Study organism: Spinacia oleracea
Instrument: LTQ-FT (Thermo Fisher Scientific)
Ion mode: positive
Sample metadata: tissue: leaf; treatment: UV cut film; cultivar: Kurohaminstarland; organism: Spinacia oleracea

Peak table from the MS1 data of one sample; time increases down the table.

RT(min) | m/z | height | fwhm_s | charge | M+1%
2.45 | 810.416 | 4.0e5 | 9 | 2 | 90
3.24 | 810.416 | 3.9e5 | 10 | 2 | 85
5.73 | 810.417 | 2.4e5 | 11 | 2 | 88
6.14 | 235.181 | 4.8e4 | 10 | 1 | 10
6.37 | 325.113 | 9.4e5 | 8 | 1 | 10
6.37 | 162.556 | 3.4e4 | 8 | - | -
6.46 | 417.161 | 2.5e5 | 8 | 1 | 15
6.46 | 455.117 | 1.3e5 | 7 | - | -
6.46 | 789.753 | 5.0e4 | 12 | - | -
6.50 | 552.826 | 7.0e4 | 11 | - | -
6.50 | 425.253 | 5.2e4 | 16 | - | -
6.50 | 921.364 | 4.8e4 | 11 | - | -
6.50 | 368.552 | 4.2e4 | 9 | - | -
6.52 | 766.478 | 1.1e5 | 7 | - | -
6.52 | 614.271 | 9.8e4 | 12 | - | -
6.52 | 394.890 | 9.3e4 | 7 | - | -
6.52 | 552.845 | 9.0e4 | 14 | - | -
6.52 | 614.251 | 8.4e4 | 9 | - | -
6.52 | 1382.034 | 8.3e4 | 12 | - | -
6.52 | 425.266 | 8.1e4 | 12 | - | -
6.52 | 460.704 | 8.0e4 | 11 | - | -
6.52 | 502.588 | 7.4e4 | 11 | - | -
6.52 | 1105.646 | 6.9e4 | 14 | - | -
6.52 | 394.880 | 6.2e4 | 11 | - | -
6.52 | 234.661 | 5.9e4 | 5 | - | -
6.52 | 368.564 | 5.8e4 | 9 | - | -
6.52 | 502.577 | 5.6e4 | 12 | - | -
6.52 | 624.359 | 4.1e4 | 11 | - | -
6.52 | 345.530 | 3.7e4 | 14 | - | -
6.52 | 325.205 | 3.6e4 | 12 | - | -
6.52 | 1097.696 | 3.4e4 | 9 | - | -
6.55 | 469.324 | 2.4e6 | 7 | 1 | 18
6.55 | 352.244 | 2.4e6 | 9 | 1 | 14
6.55 | 586.403 | 1.6e6 | 7 | 1 | 29
6.55 | 235.165 | 9.3e5 | 9 | 1 | 14
6.55 | 703.482 | 8.5e5 | 7 | 1 | 31
6.55 | 820.561 | 3.6e5 | 7 | - | -
6.55 | 691.044 | 1.4e5 | 16 | - | -
6.55 | 691.059 | 1.1e5 | 9 | - | -
6.55 | 614.282 | 9.3e4 | 12 | - | -
6.55 | 552.855 | 8.2e4 | 7 | - | -
6.55 | 507.280 | 8.0e4 | 9 | - | -
6.55 | 789.779 | 8.0e4 | 9 | - | -
6.55 | 176.122 | 7.4e4 | 7 | - | -
6.55 | 394.900 | 7.0e4 | 12 | - | -
6.55 | 502.581 | 6.9e4 | 12 | - | -
6.55 | 460.698 | 6.2e4 | 12 | - | -
6.55 | 921.408 | 6.1e4 | 11 | - | -
6.55 | 1000.635 | 4.9e4 | 7 | - | -
6.55 | 460.690 | 4.4e4 | 12 | - | -
6.55 | 394.894 | 4.2e4 | 14 | - | -
6.55 | 425.270 | 3.8e4 | 12 | - | -
6.55 | 460.709 | 3.3e4 | 9 | - | -
6.55 | 368.568 | 3.2e4 | 16 | - | -
6.58 | 614.261 | 1.3e5 | 19 | - | -
6.58 | 425.260 | 7.5e4 | 12 | - | -
6.58 | 394.886 | 7.0e4 | 12 | - | -
6.58 | 368.560 | 4.9e4 | 16 | - | -
6.58 | 118.086 | 4.2e4 | 12 | - | -
6.58 | 345.525 | 3.3e4 | 16 | - | -
6.70 | 427.096 | 1.1e5 | 7 | - | -
6.70 | 810.416 | 7.1e4 | 10 | 2 | 59
6.73 | 293.064 | 6.0e4 | 7 | - | -
6.75 | 723.197 | 1.6e5 | 9 | 1 | 33
6.75 | 370.171 | 1.4e5 | 7 | - | -
6.75 | 1065.315 | 5.8e4 | 7 | 1 | 44
6.78 | 458.187 | 7.7e5 | 7 | 1 | 17
6.78 | 800.304 | 2.2e5 | 7 | 1 | 29
6.78 | 1142.422 | 8.9e4 | 5 | 1 | 58
6.78 | 614.270 | 4.6e4 | 9 | - | -
6.78 | 552.845 | 3.9e4 | 12 | - | -
6.81 | 1028.361 | 3.5e4 | 17 | - | -
6.87 | 649.219 | 1.0e5 | 11 | 1 | 31
6.90 | 325.113 | 4.2e5 | 13 | 1 | 11
6.90 | 487.166 | 4.7e4 | 13 | 1 | 26
6.94 | 1027.358 | 8.2e4 | 17 | - | -
6.94 | 1369.475 | 5.7e4 | 15 | 1 | 59
7.00 | 667.230 | 9.5e4 | 11 | 1 | 28
7.03 | 685.241 | 2.8e5 | 19 | 1 | 25
7.03 | 343.124 | 1.5e5 | 19 | 1 | 14
7.03 | 847.294 | 7.7e4 | 13 | 1 | 31
7.03 | 1189.411 | 6.6e4 | 10 | 1 | 47
7.03 | 505.177 | 5.8e4 | 22 | 1 | 12
7.03 | 235.180 | 3.6e4 | 26 | 1 | 17
7.06 | 885.250 | 3.8e4 | 15 | 1 | 40
7.10 | 360.150 | 7.4e4 | 24 | 1 | 13
7.10 | 724.200 | 3.6e4 | 17 | 1 | 22
7.12 | 629.241 | 1.5e5 | 7 | 1 | 30
7.12 | 287.124 | 1.4e5 | 9 | 1 | 13
7.12 | 381.080 | 1.3e5 | 31 | 1 | 16
7.12 | 702.268 | 6.8e4 | 17 | 1 | 26
7.15 | 677.181 | 8.4e4 | 7 | 1 | 23
7.18 | 335.064 | 5.0e4 | 9 | - | -
7.21 | 543.133 | 1.2e5 | 9 | 1 | 21
7.21 | 522.204 | 5.1e4 | 9 | 1 | 32
7.24 | 348.071 | 1.8e5 | 5 | - | -
7.24 | 664.118 | 1.4e5 | 5 | - | -
7.43 | 460.203 | 1.1e5 | 9 | 1 | 18
7.52 | 360.150 | 4.9e4 | 36 | 1 | 17
7.52 | 235.181 | 4.8e4 | 47 | - | -
7.66 | 235.181 | 4.4e4 | 11 | - | -
7.93 | 308.091 | 2.0e5 | 17 | 1 | 10
7.93 | 650.208 | 3.3e4 | 19 | 1 | 24
8.07 | 332.134 | 3.6e4 | 10 | 1 | 13
8.10 | 235.181 | 4.7e4 | 7 | 1 | 17
8.15 | 307.083 | 6.8e5 | 17 | 2 | 19
8.15 | 613.160 | 2.2e5 | 17 | 1 | 21
8.15 | 478.142 | 5.6e4 | 18 | 2 | 34
8.15 | 308.082 | 4.8e4 | 18 | 2 | 24
8.21 | 235.181 | 5.4e4 | 11 | 1 | 16
8.26 | 235.180 | 4.5e4 | 9 | - | -
8.89 | 235.181 | 4.4e4 | 16 | - | -
9.35 | 235.181 | 4.8e4 | 14 | - | -
9.42 | 235.180 | 4.0e4 | 14 | - | -
9.62 | 235.181 | 4.9e4 | 19 | 1 | 19
9.65 | 230.990 | 3.7e4 | 16 | 1 | 7
9.80 | 423.018 | 4.0e4 | 26 | - | -
9.92 | 235.181 | 4.9e4 | 16 | - | -
10.21 | 235.181 | 4.5e4 | 27 | - | -
10.50 | 348.071 | 1.2e5 | 5 | - | -
10.60 | 235.181 | 4.6e4 | 17 | - | -
10.63 | 308.091 | 1.5e5 | 12 | 1 | 10
10.69 | 235.181 | 4.7e4 | 54 | - | -
11.13 | 235.181 | 4.6e4 | 14 | 1 | 17
11.29 | 330.119 | 4.6e4 | 8 | - | -
11.64 | 235.181 | 4.8e4 | 17 | 1 | 15
12.03 | 235.181 | 4.3e4 | 11 | - | -
12.06 | 332.134 | 5.6e4 | 7 | - | -
12.18 | 308.082 | 1.1e5 | 6 | - | -
12.18 | 614.299 | 3.9e4 | 8 | - | -
12.18 | 691.084 | 3.8e4 | 8 | - | -
12.21 | 307.083 | 1.6e6 | 6 | 1 | 1
12.21 | 613.160 | 5.8e5 | 6 | 1 | 20
12.21 | 307.585 | 2.6e5 | 6 | - | -
12.21 | 153.542 | 6.3e4 | 6 | - | -
12.26 | 330.060 | 7.0e4 | 7 | - | -
12.35 | 235.181 | 5.4e4 | 57 | - | -
12.54 | 245.077 | 3.5e4 | 9 | - | -
12.66 | 376.162 | 4.3e4 | 5 | - | -
12.66 | 348.071 | 3.7e4 | 5 | - | -
12.80 | 235.181 | 5.2e4 | 36 | 1 | 17
12.80 | 182.081 | 4.8e4 | 6 | 1 | 8
12.80 | 182.081 | 3.9e4 | 11 | 1 | 10
12.93 | 268.104 | 9.7e5 | 6 | 1 | 9
12.96 | 173.128 | 4.2e4 | 10 | - | -
12.96 | 614.275 | 3.4e4 | 8 | - | -
12.96 | 691.057 | 3.3e4 | 8 | - | -
13.19 | 284.099 | 1.5e5 | 9 | 1 | 11
13.34 | 235.181 | 6.2e4 | 24 | - | -
13.44 | 655.171 | 4.2e4 | 11 | 1 | 23
13.44 | 418.135 | 4.0e4 | 9 | 1 | 22
13.69 | 731.300 | 6.6e4 | 20 | - | -
13.69 | 235.181 | 5.9e4 | 17 | 1 | 13
13.72 | 626.972 | 5.2e4 | 22 | - | -
13.72 | 627.401 | 4.0e4 | 13 | - | -
13.84 | 627.115 | 8.2e4 | 20 | - | -
13.84 | 731.132 | 3.3e4 | 18 | 1 | 39
13.88 | 731.467 | 7.7e4 | 20 | 3 | 66
13.88 | 731.634 | 7.1e4 | 20 | - | -
13.88 | 627.259 | 6.9e4 | 18 | - | -
13.88 | 627.402 | 3.8e4 | 7 | - | -
14.16 | 235.181 | 7.2e4 | 40 | - | -
14.76 | 582.277 | 3.9e4 | 7 | 1 | 24
14.76 | 198.112 | 3.2e4 | 9 | - | -
14.76 | 402.197 | 3.2e4 | 7 | - | -
14.87 | 418.171 | 6.8e4 | 9 | 1 | 22
15.00 | 235.181 | 8.2e4 | 54 | 1 | 17
15.06 | 359.155 | 1.5e5 | 7 | 2 | 38
15.06 | 253.448 | 3.5e4 | 7 | - | -
15.09 | 166.086 | 4.0e4 | 5 | 1 | 20
15.11 | 323.637 | 4.4e4 | 8 | 2 | 39
15.11 | 373.171 | 4.4e4 | 7 | 2 | 32
15.11 | 207.113 | 4.2e4 | 10 | 1 | 19
15.14 | 166.086 | 7.2e4 | 7 | 1 | 11
15.14 | 207.113 | 6.7e4 | 7 | 1 | 12
15.14 | 207.112 | 5.0e4 | 5 | 1 | 16
15.14 | 460.194 | 4.2e4 | 8 | - | -
15.25 | 651.253 | 9.7e4 | 9 | 1 | 16
15.25 | 651.453 | 9.1e4 | 9 | - | -
15.25 | 651.653 | 7.5e4 | 9 | - | -
15.25 | 651.053 | 5.6e4 | 9 | 1 | 32
15.25 | 651.853 | 4.5e4 | 9 | - | -
15.37 | 235.181 | 8.9e4 | 32 | - | -
15.50 | 637.246 | 6.9e4 | 7 | - | -
15.50 | 637.046 | 6.7e4 | 7 | - | -
15.50 | 637.446 | 4.7e4 | 7 | - | -
15.50 | 636.845 | 4.5e4 | 7 | 1 | 36
15.50 | 637.646 | 3.2e4 | 7 | - | -
15.65 | 235.181 | 8.8e4 | 15 | 1 | 17
15.75 | 729.210 | 3.4e4 | 9 | 1 | 26
15.78 | 448.189 | 4.1e4 | 8 | - | -
15.93 | 768.307 | 3.2e4 | 6 | 2 | 79
16.21 | 235.181 | 7.5e4 | 13 | - | -
16.49 | 235.181 | 9.0e4 | 13 | 1 | 16
16.49 | 645.251 | 5.4e4 | 7 | 1 | 26
16.52 | 717.504 | 5.1e4 | 9 | 2 | 52
16.52 | 717.253 | 3.4e4 | 7 | 2 | 87
16.80 | 465.202 | 5.0e4 | 7 | 1 | 14
16.98 | 517.229 | 5.3e4 | 7 | 1 | 31
17.05 | 235.181 | 9.1e4 | 13 | - | -
17.17 | 385.186 | 6.9e4 | 9 | 1 | 19
17.23 | 235.181 | 1.0e5 | 17 | 1 | 17
17.33 | 965.280 | 8.8e4 | 7 | 1 | 45
17.39 | 547.455 | 3.5e4 | 12 | 3 | 66
17.39 | 656.744 | 3.2e4 | 12 | - | -
17.42 | 307.806 | 3.9e5 | 7 | 3 | 50
17.42 | 298.463 | 3.0e5 | 7 | 3 | 44
17.42 | 447.190 | 8.4e4 | 7 | 2 | 33
17.42 | 461.206 | 6.2e4 | 8 | 2 | 45
17.42 | 312.138 | 4.1e4 | 7 | 3 | 35
17.44 | 235.181 | 9.5e4 | 15 | 1 | 18
17.50 | 205.097 | 8.0e4 | 6 | 1 | 22
17.52 | 205.097 | 1.2e5 | 10 | 1 | 22
17.55 | 205.097 | 2.2e5 | 5 | 1 | 12
17.58 | 593.199 | 5.6e4 | 8 | 1 | 26
17.63 | 633.517 | 1.9e5 | 9 | 1 | 4
17.63 | 633.717 | 1.6e5 | 9 | - | -
17.63 | 633.316 | 1.2e5 | 9 | 1 | 23
17.63 | 633.918 | 9.8e4 | 9 | - | -
17.63 | 634.119 | 4.5e4 | 9 | - | -
17.63 | 791.645 | 3.7e4 | 7 | 2 | 73
18.12 | 695.949 | 3.9e4 | 6 | - | -
18.22 | 833.237 | 1.1e5 | 9 | 1 | 38
18.25 | 1112.085 | 4.0e4 | 7 | - | -
18.28 | 235.181 | 1.1e5 | 57 | - | -
18.40 | 440.149 | 3.2e4 | 7 | - | -
18.48 | 340.829 | 5.6e5 | 8 | 3 | 50
18.48 | 331.485 | 4.9e5 | 6 | 3 | 45
18.48 | 496.725 | 1.2e5 | 6 | 2 | 53
18.48 | 510.740 | 9.7e4 | 6 | 2 | 41
18.48 | 345.161 | 3.6e4 | 5 | - | -
18.56 | 408.180 | 2.0e5 | 7 | 1 | 18
18.56 | 965.280 | 6.6e4 | 8 | 1 | 41
18.56 | 607.203 | 3.7e4 | 8 | 1 | 32
18.67 | 235.181 | 1.1e5 | 18 | - | -
18.73 | 1048.388 | 1.7e6 | 9 | 3 | 171
18.73 | 524.358 | 1.1e5 | 9 | 3 | 65
18.73 | 699.860 | 6.6e4 | 9 | 2 | 57
18.73 | 1157.092 | 5.1e4 | 7 | 3 | 166
18.73 | 524.191 | 4.8e4 | 9 | - | -
18.73 | 349.807 | 4.4e4 | 7 | - | -
18.73 | 552.853 | 4.2e4 | 9 | - | -
18.73 | 614.280 | 4.2e4 | 12 | - | -
18.73 | 1049.226 | 3.7e4 | 7 | - | -
18.73 | 394.899 | 3.6e4 | 10 | - | -
18.73 | 524.859 | 3.5e4 | 9 | - | -
18.73 | 786.792 | 3.5e4 | 9 | 2 | 60
18.76 | 524.526 | 1.1e5 | 9 | - | -
18.76 | 235.181 | 1.1e5 | 12 | - | -
18.76 | 349.585 | 6.1e4 | 9 | - | -
18.76 | 699.610 | 6.0e4 | 9 | 2 | 125
18.76 | 787.044 | 4.7e4 | 9 | - | -
18.76 | 524.374 | 3.6e4 | 9 | 3 | 76
18.76 | 349.474 | 3.2e4 | 7 | - | -
18.82 | 408.181 | 1.7e5 | 9 | 1 | 15
18.88 | 1118.726 | 3.4e4 | 25 | - | -
18.94 | 648.254 | 5.7e4 | 9 | 1 | 30
18.97 | 631.228 | 6.3e4 | 9 | 1 | 27
19.00 | 1029.380 | 6.5e4 | 7 | 3 | 148
19.18 | 598.467 | 3.2e4 | 11 | - | -
19.21 | 698.043 | 4.7e4 | 7 | - | -
19.24 | 1043.056 | 9.5e5 | 7 | 3 | 176
19.24 | 521.859 | 7.1e4 | 7 | - | -
19.24 | 521.692 | 6.9e4 | 7 | 3 | 66
19.24 | 594.697 | 5.8e4 | 7 | - | -
19.24 | 594.496 | 3.8e4 | 7 | - | -
19.24 | 521.525 | 3.7e4 | 7 | - | -
19.27 | 1177.442 | 6.1e4 | 7 | - | -
19.27 | 1231.472 | 5.8e4 | 7 | - | -
19.27 | 1232.140 | 5.2e4 | 7 | - | -
19.27 | 1177.774 | 4.7e4 | 5 | - | -
19.27 | 1178.109 | 4.2e4 | 5 | - | -
19.27 | 691.073 | 3.9e4 | 11 | - | -
19.27 | 614.288 | 3.8e4 | 11 | - | -
19.27 | 594.897 | 3.6e4 | 9 | - | -
19.27 | 552.859 | 3.3e4 | 11 | - | -
19.30 | 565.250 | 1.1e5 | 9 | 1 | 25
19.36 | 1127.313 | 1.7e5 | 8 | 1 | 52
19.36 | 563.235 | 3.7e4 | 8 | - | -
19.54 | 1118.727 | 4.0e4 | 30 | - | -
19.57 | 491.177 | 3.7e4 | 9 | 1 | 21
19.60 | 1001.374 | 9.3e4 | 7 | 3 | 134
19.60 | 609.219 | 3.4e4 | 7 | - | -
19.63 | 469.192 | 1.1e5 | 9 | 1 | 18
19.63 | 791.600 | 3.3e4 | 9 | - | -
19.63 | 486.219 | 3.3e4 | 7 | - | -
19.66 | 659.835 | 3.7e4 | 11 | 3 | 117
19.66 | 791.802 | 3.4e4 | 13 | - | -
19.69 | 235.181 | 1.3e5 | 47 | - | -
19.69 | 1019.381 | 1.3e5 | 7 | 3 | 178
19.69 | 357.119 | 4.5e4 | 9 | - | -
19.73 | 963.361 | 1.1e5 | 9 | 3 | 152
19.73 | 380.033 | 4.7e4 | 405 | - | -
19.76 | 691.050 | 4.6e4 | 6 | - | -
19.79 | 789.210 | 2.1e6 | 7 | 1 | 32
19.79 | 982.367 | 9.9e5 | 7 | 3 | 138
19.79 | 1245.770 | 1.7e5 | 7 | - | -
19.79 | 1473.051 | 1.1e5 | 7 | 2 | 185
19.79 | 394.604 | 5.6e4 | 7 | - | -
19.79 | 491.181 | 5.4e4 | 11 | 3 | 105
19.82 | 981.368 | 1.3e5 | 7 | 3 | 115
19.82 | 552.852 | 5.9e4 | 15 | - | -
19.82 | 1263.445 | 4.9e4 | 5 | 3 | 134
19.82 | 1487.803 | 4.0e4 | 5 | - | -
19.82 | 502.594 | 3.9e4 | 15 | - | -
19.85 | 585.289 | 7.1e4 | 7 | - | -
19.85 | 691.058 | 6.9e4 | 15 | - | -
19.85 | 614.278 | 6.7e4 | 15 | - | -
19.85 | 585.038 | 5.6e4 | 11 | 2 | 71
19.85 | 789.779 | 5.2e4 | 13 | - | -
19.85 | 921.402 | 4.1e4 | 15 | - | -
19.85 | 1105.676 | 4.0e4 | 13 | - | -
19.85 | 1382.077 | 3.9e4 | 13 | - | -
19.85 | 1007.388 | 3.6e4 | 7 | - | -
19.85 | 669.646 | 3.5e4 | 11 | - | -
19.85 | 1472.554 | 3.5e4 | 9 | - | -
19.88 | 1000.375 | 1.7e6 | 7 | 3 | 164
19.88 | 500.352 | 1.2e5 | 9 | 3 | 48
19.88 | 500.519 | 9.0e4 | 9 | - | -
19.88 | 500.184 | 6.0e4 | 9 | 2 | 95
19.88 | 1200.850 | 5.9e4 | 7 | - | -
19.88 | 1154.429 | 5.1e4 | 9 | - | -
19.88 | 1007.051 | 4.8e4 | 11 | - | -
19.88 | 1006.051 | 4.6e4 | 9 | 3 | 168
19.88 | 333.580 | 4.1e4 | 7 | - | -
19.88 | 1200.450 | 4.0e4 | 5 | - | -
19.88 | 614.256 | 3.9e4 | 34 | - | -
19.88 | 691.033 | 3.8e4 | 9 | - | -
19.88 | 552.838 | 3.3e4 | 73 | - | -
19.88 | 789.749 | 3.2e4 | 9 | - | -
19.88 | 460.705 | 3.2e4 | 22 | - | -
19.91 | 614.269 | 5.4e4 | 20 | - | -
19.91 | 552.844 | 5.0e4 | 20 | - | -
19.91 | 461.166 | 4.7e4 | 7 | - | -
19.91 | 394.889 | 4.0e4 | 9 | - | -
19.91 | 502.586 | 3.9e4 | 20 | - | -
19.91 | 921.379 | 3.4e4 | 24 | - | -
19.91 | 425.266 | 3.4e4 | 15 | - | -
19.94 | 235.181 | 1.2e5 | 15 | - | -
19.97 | 995.270 | 6.3e4 | 7 | - | -
20.03 | 387.202 | 4.4e4 | 8 | - | -
20.03 | 597.925 | 3.3e4 | 12 | - | -
20.06 | 1141.328 | 3.4e5 | 8 | 1 | 52
20.06 | 777.201 | 1.1e5 | 13 | - | -
20.06 | 647.752 | 1.0e5 | 12 | - | -
20.06 | 706.729 | 9.5e4 | 13 | - | -
20.06 | 706.364 | 7.9e4 | 13 | - | -
20.06 | 647.584 | 7.6e4 | 13 | 3 | 85
20.06 | 598.002 | 3.4e4 | 12 | - | -
20.06 | 863.111 | 3.3e4 | 13 | 3 | 210
20.06 | 647.501 | 3.2e4 | 13 | - | -
20.10 | 777.100 | 1.2e5 | 12 | - | -
20.10 | 706.456 | 1.2e5 | 13 | - | -
20.10 | 777.000 | 1.0e5 | 13 | - | -
20.10 | 706.637 | 1.0e5 | 13 | - | -
20.10 | 647.835 | 8.5e4 | 13 | - | -
20.10 | 647.668 | 7.4e4 | 17 | 3 | 94
20.10 | 863.333 | 7.0e4 | 13 | - | -
20.10 | 706.911 | 4.4e4 | 10 | - | -
20.10 | 776.900 | 4.4e4 | 21 | 2 | 100
20.10 | 776.799 | 4.2e4 | 10 | 2 | 147
20.10 | 777.501 | 4.2e4 | 17 | - | -
20.10 | 863.668 | 3.7e4 | 10 | - | -
20.13 | 706.547 | 1.3e5 | 13 | - | -
20.13 | 706.820 | 4.7e4 | 15 | - | -
20.13 | 863.222 | 4.3e4 | 17 | 3 | 116
20.16 | 1005.715 | 1.1e5 | 7 | 3 | 186
20.19 | 235.181 | 1.4e5 | 9 | 1 | 16
20.22 | 563.234 | 4.3e5 | 8 | 1 | 23
20.22 | 580.261 | 5.9e4 | 8 | 1 | 24
20.26 | 1009.286 | 6.0e4 | 8 | - | -
20.32 | 714.473 | 1.7e5 | 13 | - | -
20.32 | 649.613 | 1.0e5 | 15 | - | -
20.32 | 793.971 | 5.5e4 | 13 | - | -
20.32 | 714.774 | 4.3e4 | 13 | - | -
20.35 | 714.273 | 1.5e5 | 15 | - | -
20.35 | 649.522 | 1.2e5 | 15 | - | -
20.35 | 649.431 | 1.0e5 | 11 | - | -
20.35 | 793.859 | 9.8e4 | 13 | - | -
20.35 | 714.573 | 9.5e4 | 15 | - | -
20.35 | 892.841 | 8.3e4 | 11 | - | -
20.35 | 892.716 | 6.9e4 | 15 | - | -
20.35 | 906.635 | 5.9e4 | 7 | - | -
20.35 | 714.072 | 5.7e4 | 17 | - | -
20.35 | 649.248 | 5.5e4 | 13 | - | -
20.35 | 906.384 | 5.0e4 | 7 | 2 | 82
20.38 | 714.373 | 1.7e5 | 13 | - | -
20.38 | 793.525 | 1.4e5 | 11 | - | -
20.38 | 714.173 | 1.2e5 | 13 | 2 | 63
20.38 | 649.704 | 9.6e4 | 11 | - | -
20.38 | 892.589 | 7.8e4 | 13 | 1 | 10
20.38 | 892.466 | 6.0e4 | 13 | 2 | 81
20.38 | 793.302 | 3.9e4 | 13 | 1 | 27
20.38 | 503.250 | 3.4e4 | 7 | 1 | 34
20.41 | 793.636 | 1.3e5 | 13 | - | -
20.41 | 793.413 | 1.2e5 | 11 | 3 | 98
20.41 | 649.339 | 5.8e4 | 17 | - | -
20.41 | 649.795 | 5.2e4 | 15 | 1 | 18
20.41 | 595.479 | 4.4e4 | 15 | - | -
20.41 | 595.395 | 4.0e4 | 17 | - | -
